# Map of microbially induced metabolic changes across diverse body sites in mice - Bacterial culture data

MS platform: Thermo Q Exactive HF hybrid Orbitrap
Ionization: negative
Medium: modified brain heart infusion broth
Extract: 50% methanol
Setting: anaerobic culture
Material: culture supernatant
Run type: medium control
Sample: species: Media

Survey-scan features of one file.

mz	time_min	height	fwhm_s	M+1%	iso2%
235.925	6.17	5.5e4	33	-	-
295.111	6.17	2.6e4	4	-	-
571.272	6.17	1.5e4	6	-	-
247.111	6.18	4.6e4	4	-	-
274.888	6.18	1.8e4	15	-	-
228.061	6.18	1.4e4	6	-	-
384.212	6.18	1.2e4	3	-	-
188.932	6.19	9.6e4	44	-	-
283.126	6.19	9.0e4	4	11	-
459.153	6.19	5.8e4	4	18	-
191.931	6.19	4.5e4	45	-	-
352.161	6.19	2.3e4	3	-	-
306.093	6.19	2.2e4	16	-	-
314.134	6.19	2.1e4	7	-	-
394.171	6.19	1.8e4	4	-	-
481.135	6.19	1.5e4	3	-	-
391.172	6.19	1.4e4	4	-	-
408.210	6.19	1.3e4	10	-	-
299.100	6.19	1.3e4	3	-	-
452.873	6.19	1.1e4	9	-	-
351.113	6.20	2.2e4	4	-	-
295.126	6.21	8.5e4	5	14	-
150.055	6.21	3.8e4	13	-	-
418.057	6.21	3.8e4	5	-	-
306.943	6.21	3.7e4	15	-	-
273.071	6.21	2.0e4	7	-	-
366.044	6.21	1.6e4	4	-	-
434.031	6.21	1.4e4	5	-	-
436.899	6.21	1.3e4	15	-	-
329.114	6.22	6.0e4	5	12	-
253.043	6.22	4.4e4	5	-	-
396.137	6.22	2.5e4	5	-	-
363.113	6.22	2.5e4	6	-	-
486.044	6.22	1.7e4	5	-	-
397.101	6.22	1.6e4	5	-	-
350.132	6.22	1.5e4	5	-	-
321.030	6.22	1.4e4	6	-	-
112.975	6.22	1.2e4	6	-	-
262.910	6.22	1.1e4	18	-	-
283.119	6.24	3.6e4	5	-	-
123.911	6.24	3.5e4	8	-	-
267.091	6.24	2.3e4	5	-	-
395.892	6.24	1.2e4	5	-	-
190.841	6.25	1.1e4	13	-	-
293.149	6.26	6.9e4	4	15	-
163.060	6.26	3.2e4	114	-	-
129.975	6.26	2.9e4	31	-	-
361.136	6.26	2.5e4	4	-	-
634.322	6.26	2.0e4	7	44	-
112.994	6.26	1.9e4	3	-	-
112.977	6.26	1.8e4	5	-	-
113.007	6.27	1.1e5	5	-	-
222.982	6.27	8.6e4	23	-	-
374.930	6.27	3.7e4	24	-	-
260.915	6.27	2.7e4	45	-	-
420.072	6.27	2.7e4	7	-	-
112.975	6.27	1.8e4	3	-	-
146.908	6.27	1.1e4	10	-	-
121.913	6.28	9.2e4	14	-	-
331.126	6.28	4.1e4	5	17	-
394.194	6.28	2.1e4	23	-	-
112.995	6.28	1.8e4	10	-	-
399.113	6.28	1.8e4	5	-	-
165.902	6.28	1.6e4	11	-	-
442.918	6.29	2.7e4	20	-	-
425.202	6.29	1.6e4	4	-	-
179.879	6.29	1.4e4	17	-	-
113.008	6.30	7.5e4	3	-	-
123.911	6.30	4.2e4	4	-	-
234.831	6.30	1.4e4	7	-	-
104.953	6.31	6.6e4	14	-	-
314.134	6.31	3.6e4	4	-	-
112.978	6.31	2.7e4	6	-	-
256.919	6.31	2.0e4	31	-	-
194.891	6.31	1.4e4	15	-	-
84.990	6.32	9.4e4	20	-	-
180.875	6.32	8.1e4	33	-	-
426.944	6.32	6.4e4	17	-	-
316.165	6.32	3.3e4	3	-	-
292.985	6.32	2.9e4	25	-	-
578.892	6.32	2.3e4	13	-	-
510.905	6.32	2.3e4	24	-	-
152.977	6.32	1.5e4	20	-	-
384.152	6.32	1.3e4	4	-	-
478.850	6.33	4.9e4	11	-	-
112.976	6.33	2.9e4	2	-	-
112.975	6.33	2.3e4	4	-	-
423.944	6.33	1.6e4	6	-	-
358.957	6.35	1.0e5	18	-	-
494.931	6.35	4.3e4	16	15	-
392.894	6.35	3.4e4	24	-	-
396.889	6.35	3.1e4	23	-	-
287.970	6.35	3.0e4	25	-	-
249.033	6.35	2.1e4	3	-	-
602.052	6.35	1.7e4	23	-	-
332.999	6.35	1.4e4	8	-	-
344.217	6.35	1.4e4	4	-	-
398.884	6.35	1.3e4	20	-	-
300.119	6.35	1.2e4	5	-	-
251.802	6.35	1.2e4	26	-	-
714.866	6.35	1.1e4	9	-	-
148.906	6.35	1.1e4	8	-	-
453.924	6.36	1.1e5	13	-	-
724.869	6.36	1.0e5	9	14	-
530.863	6.36	8.7e4	19	-	-
279.108	6.36	8.6e4	6	13	-
598.850	6.36	5.4e4	19	-	-
422.936	6.36	3.1e4	7	-	-
562.918	6.36	3.0e4	14	-	-
355.957	6.36	2.7e4	23	-	-
235.119	6.36	2.6e4	4	-	-
664.869	6.36	1.9e4	7	-	-
556.046	6.36	1.8e4	23	-	-
630.905	6.36	1.7e4	14	-	-
491.931	6.36	1.7e4	10	-	-
646.879	6.36	1.7e4	13	-	-
578.866	6.36	1.7e4	14	-	-
424.935	6.36	1.6e4	5	-	-
146.908	6.36	1.6e4	14	-	-
690.876	6.36	1.6e4	5	-	-
316.841	6.36	1.4e4	9	-	-
698.892	6.36	1.4e4	7	-	-
625.244	6.37	2.6e4	7	-	-
367.905	6.37	2.1e4	10	-	-
219.983	6.37	1.4e4	27	-	-
234.100	6.37	1.3e4	5	-	-
698.862	6.38	2.2e4	6	-	-
428.959	6.38	1.7e4	16	-	-
693.231	6.38	1.3e4	5	-	-
250.963	6.39	1.0e5	21	-	-
740.843	6.39	9.0e4	12	15	-
557.257	6.39	6.1e4	7	33	-
386.938	6.39	4.9e4	17	-	-
454.925	6.39	3.4e4	13	-	-
331.001	6.39	2.0e4	11	-	-
732.856	6.39	1.7e4	10	-	-
706.850	6.39	1.6e4	11	-	-
463.879	6.39	1.3e4	10	-	-
401.911	6.40	5.8e4	21	30	-
395.892	6.40	3.2e4	19	-	-
299.917	6.40	3.2e4	32	-	-
682.811	6.40	2.1e4	23	-	-
590.899	6.40	2.0e4	10	-	-
553.859	6.40	1.6e4	18	-	-
606.873	6.40	1.2e4	10	-	-
734.824	6.40	1.1e4	10	-	-
538.880	6.41	4.1e4	14	-	-
159.868	6.41	3.7e4	2	-	-
112.978	6.41	3.2e4	3	-	-
100.933	6.41	1.5e4	3	-	-
113.030	6.41	1.3e4	9	-	-
624.034	6.41	1.2e4	19	-	-
638.862	6.41	1.0e4	6	-	-
688.830	6.43	7.4e4	20	15	16
402.905	6.43	5.3e4	21	-	-
546.837	6.43	3.9e4	24	-	-
369.176	6.43	3.4e4	6	-	-
666.837	6.43	3.1e4	14	27	-
113.989	6.43	2.8e4	14	-	-
606.867	6.43	2.3e4	13	-	-
657.885	6.43	2.3e4	12	46	-
360.972	6.43	2.1e4	24	-	-
224.998	6.43	2.0e4	27	-	-
437.163	6.43	1.3e4	4	-	-
620.843	6.44	1.0e5	20	15	21
605.872	6.44	3.7e4	14	-	-
328.902	6.44	2.8e4	29	-	-
179.883	6.44	1.9e4	32	-	-
348.118	6.44	1.6e4	3	-	-
316.842	6.44	1.5e4	18	-	-
229.118	6.44	1.5e4	6	-	-
259.918	6.44	1.4e4	30	-	-
435.892	6.44	1.4e4	14	-	-
542.244	6.44	1.4e4	4	-	-
417.885	6.44	1.3e4	16	-	-
114.936	6.44	1.2e4	4	-	-
330.898	6.44	1.2e4	15	-	-
466.077	6.45	6.5e4	27	-	-
537.885	6.45	4.6e4	17	35	-
182.976	6.45	4.2e4	23	-	-
265.936	6.45	3.6e4	23	-	-
534.064	6.45	2.8e4	23	-	-
551.281	6.45	2.0e4	6	-	-
112.665	6.45	1.9e4	11	36	-
113.307	6.45	1.7e4	8	-	-
485.872	6.45	1.5e4	18	44	-
564.226	6.45	1.1e4	4	-	-
478.850	6.46	5.2e4	14	-	-
488.059	6.46	3.9e4	23	-	-
182.873	6.46	3.8e4	32	-	-
151.996	6.46	3.2e4	31	-	-
112.995	6.46	2.8e4	9	-	-
554.853	6.46	2.3e4	21	-	-
180.927	6.46	1.7e4	12	-	-
179.879	6.46	1.4e4	8	-	-
248.887	6.47	2.1e4	10	-	-
249.804	6.48	2.0e4	26	-	-
464.876	6.48	1.7e4	14	-	-
614.824	6.49	3.5e4	23	-	-
112.975	6.49	3.1e4	6	-	-
500.842	6.49	3.0e4	15	-	-
418.879	6.49	2.6e4	16	-	-
324.906	6.49	2.5e4	27	-	-
306.156	6.49	1.8e4	3	-	-
352.161	6.49	1.5e4	3	-	-
196.022	6.49	1.4e4	35	-	-
426.836	6.49	1.3e4	8	-	-
396.893	6.49	1.3e4	25	-	-
94.980	6.50	4.4e4	4	-	-
192.928	6.50	4.0e4	4	-	-
123.911	6.50	3.7e4	4	-	-
486.866	6.50	3.0e4	19	-	-
704.804	6.50	2.4e4	18	-	-
427.181	6.50	1.6e4	4	-	-
334.924	6.51	2.4e4	20	-	-
185.056	6.51	1.5e4	6	-	-
501.030	6.51	1.4e4	6	-	-
162.967	6.51	1.3e4	4	-	-
297.069	6.52	1.1e5	6	11	-
300.191	6.52	5.8e4	15	14	-
100.933	6.52	1.4e4	9	-	-
319.051	6.52	1.3e4	4	-	-
381.030	6.52	1.2e4	5	-	-
112.665	6.52	1.1e4	8	-	-
569.017	6.52	1.1e4	4	-	-
365.056	6.53	4.0e4	6	-	-
433.043	6.53	2.8e4	5	-	-
449.017	6.53	1.1e4	4	-	-
279.133	6.54	4.0e4	4	16	-
347.121	6.54	1.7e4	4	-	-
410.863	6.55	1.1e5	28	-	-
113.007	6.55	9.1e4	3	-	-
342.875	6.55	6.1e4	32	-	-
266.931	6.55	6.1e4	23	-	-
192.928	6.55	4.7e4	6	-	-
230.085	6.55	3.0e4	5	-	-
327.133	6.55	2.6e4	6	-	-
368.178	6.55	2.0e4	14	-	-
494.824	6.55	1.2e4	10	-	-
324.191	6.55	1.1e4	6	-	-
568.829	6.56	3.0e4	16	-	-
112.975	6.56	2.4e4	4	-	-
482.051	6.56	2.2e4	14	-	-
432.855	6.56	2.0e4	16	-	-
198.944	6.56	1.6e4	23	-	-
112.979	6.56	1.5e4	11	-	-
84.990	6.57	8.8e4	4	-	-
179.055	6.57	4.6e4	8	-	-
123.911	6.57	3.8e4	7	-	-
636.817	6.57	2.8e4	19	-	-
355.161	6.57	2.6e4	4	-	-
625.333	6.57	2.2e4	8	38	-
420.139	6.57	1.1e4	3	-	-
331.106	6.58	5.1e4	13	15	-
268.176	6.58	2.7e4	6	-	-
112.976	6.58	2.2e4	3	-	-
113.010	6.58	1.3e4	3	-	-
112.665	6.58	1.1e4	4	-	-
102.948	6.59	1.0e5	4	-	-
113.008	6.59	1.0e5	6	-	-
256.093	6.59	2.4e4	5	-	-
349.097	6.59	2.4e4	4	-	-
314.182	6.59	1.3e4	5	-	-
212.920	6.59	1.1e4	11	-	-
280.907	6.60	8.8e4	14	-	-
281.110	6.60	5.5e4	5	-	-
420.072	6.60	3.3e4	19	-	-
364.868	6.60	1.6e4	12	-	-
399.090	6.60	1.2e4	8	-	-
630.798	6.60	1.2e4	14	-	-
112.963	6.61	1.0e5	4	3	-
352.085	6.61	2.7e4	29	-	-
112.993	6.61	2.3e4	4	-	-
112.995	6.61	2.3e4	5	-	-
112.978	6.61	1.8e4	5	-	-
282.905	6.61	1.5e4	11	-	-
266.937	6.61	1.5e4	21	-	-
234.831	6.61	1.2e4	15	-	-
618.026	6.61	1.2e4	10	-	-
414.064	6.62	2.7e4	15	-	-
397.097	6.62	1.8e4	3	-	-
159.869	6.64	1.0e5	13	-	-
329.110	6.64	5.1e4	3	-	-
331.107	6.64	5.0e4	2	-	-
315.098	6.64	2.7e4	3	-	-
226.799	6.64	2.4e4	11	-	-
397.244	6.64	1.9e4	21	-	-
330.202	6.64	1.5e4	6	-	-
390.879	6.65	8.9e4	2	-	-
442.892	6.65	6.8e4	2	-	-
458.866	6.65	6.1e4	2	-	-
226.801	6.65	5.1e4	14	-	-
316.873	6.65	5.0e4	2	-	-
324.888	6.65	4.9e4	2	-	-
376.902	6.65	4.9e4	2	-	-
248.886	6.65	4.4e4	3	-	-
256.901	6.65	4.0e4	4	-	-
384.860	6.65	3.8e4	2	-	-
338.865	6.65	2.7e4	3	-	-
98.971	6.65	1.1e4	4	-	-
136.909	6.66	8.8e4	17	-	-
182.896	6.66	8.1e4	19	-	-
120.927	6.66	6.6e4	16	-	-
144.967	6.66	6.4e4	4	-	-
92.911	6.66	6.3e4	2	-	-
362.789	6.66	2.9e4	4	-	-
186.917	6.66	2.6e4	4	-	-
420.748	6.66	2.2e4	3	-	-
412.805	6.66	1.9e4	2	-	-
310.776	6.66	1.6e4	13	-	-
176.888	6.66	1.2e4	14	-	-
480.703	6.66	1.1e4	4	-	-
92.944	6.67	9.2e4	5	-	-
181.837	6.67	9.0e4	4	-	-
125.873	6.67	8.9e4	7	-	-
247.111	6.67	7.9e4	4	-	-
94.907	6.67	5.1e4	2	-	-
256.820	6.67	4.6e4	3	-	-
592.536	6.67	3.4e4	8	-	-
183.834	6.67	3.4e4	5	-	-
305.069	6.67	1.8e4	4	-	-
297.100	6.67	1.5e4	3	-	-
216.035	6.67	1.2e4	12	-	-
460.646	6.68	9.3e4	8	-	-
444.672	6.68	8.1e4	10	-	-
160.803	6.68	7.3e4	7	-	-
518.604	6.68	7.1e4	9	-	-
298.750	6.68	6.8e4	8	-	-
162.800	6.68	6.5e4	7	-	-
446.669	6.68	5.8e4	9	-	-
221.841	6.68	5.0e4	2	-	-
520.601	6.68	4.8e4	9	-	-
418.661	6.68	4.8e4	8	-	-
576.562	6.68	4.7e4	10	-	-
416.664	6.68	4.7e4	8	-	-
112.897	6.68	4.6e4	8	-	-
274.791	6.68	4.4e4	9	-	-
504.627	6.68	4.3e4	10	-	-
221.902	6.68	3.9e4	10	-	-
522.598	6.68	3.2e4	6	-	-
321.078	6.68	3.0e4	11	-	-
536.575	6.68	3.0e4	8	-	-
355.161	6.68	3.0e4	4	-	-
440.678	6.68	2.9e4	9	-	-
478.617	6.68	2.7e4	8	-	-
391.137	6.68	2.5e4	4	-	-
406.681	6.68	2.3e4	8	-	-
336.713	6.68	2.3e4	4	-	-
464.640	6.68	2.3e4	8	-	-
590.539	6.68	2.2e4	10	-	-
184.831	6.68	2.2e4	7	-	-
218.800	6.68	2.2e4	7	-	-
390.707	6.68	1.9e4	10	-	-
265.850	6.68	1.7e4	2	-	-
564.582	6.68	1.7e4	10	-	-
439.716	6.68	1.7e4	2	-	-
379.036	6.68	1.3e4	3	-	-
136.894	6.68	1.3e4	12	-	-
220.813	6.68	1.2e4	2	-	-
650.495	6.68	1.2e4	8	-	-
432.638	6.68	1.2e4	6	-	-
513.648	6.68	1.1e4	2	-	-
267.846	6.68	1.1e4	2	-	-
340.735	6.69	1.1e5	8	-	-
322.071	6.69	9.7e4	14	-	-
288.767	6.69	9.4e4	10	-	-
442.675	6.69	8.3e4	9	-	-
458.649	6.69	7.4e4	8	-	-
346.726	6.69	7.4e4	8	-	-
388.710	6.69	7.1e4	9	-	-
382.719	6.69	6.7e4	9	-	-
302.744	6.69	6.6e4	8	-	-
404.684	6.69	6.1e4	9	-	-
358.706	6.69	5.7e4	8	-	-
462.643	6.69	5.6e4	9	-	-
578.559	6.69	4.5e4	9	-	-
82.972	6.69	4.2e4	10	-	-
435.991	6.69	4.1e4	10	-	-
356.709	6.69	3.8e4	7	-	-
534.578	6.69	3.3e4	8	-	-
242.789	6.69	2.7e4	6	-	-
532.581	6.69	2.6e4	8	-	-
448.666	6.69	2.4e4	10	-	-
182.834	6.69	2.1e4	7	-	-
514.610	6.69	2.0e4	6	-	-
211.873	6.69	1.8e4	4	-	-
199.752	6.69	1.6e4	5	-	-
498.636	6.69	1.6e4	9	-	-
538.572	6.69	1.5e4	8	-	-
394.006	6.69	1.5e4	4	-	-
439.985	6.69	1.5e4	12	-	-
203.889	6.69	1.3e4	3	-	-
492.593	6.69	1.2e4	5	-	-
213.870	6.69	1.2e4	4	-	-
199.856	6.69	1.1e4	7	-	-
490.596	6.69	1.1e4	5	-	-
316.721	6.69	1.1e4	3	-	-
508.621	6.69	1.1e4	2	-	-
177.912	6.69	1.1e4	8	-	-
434.635	6.69	1.1e4	3	-	-
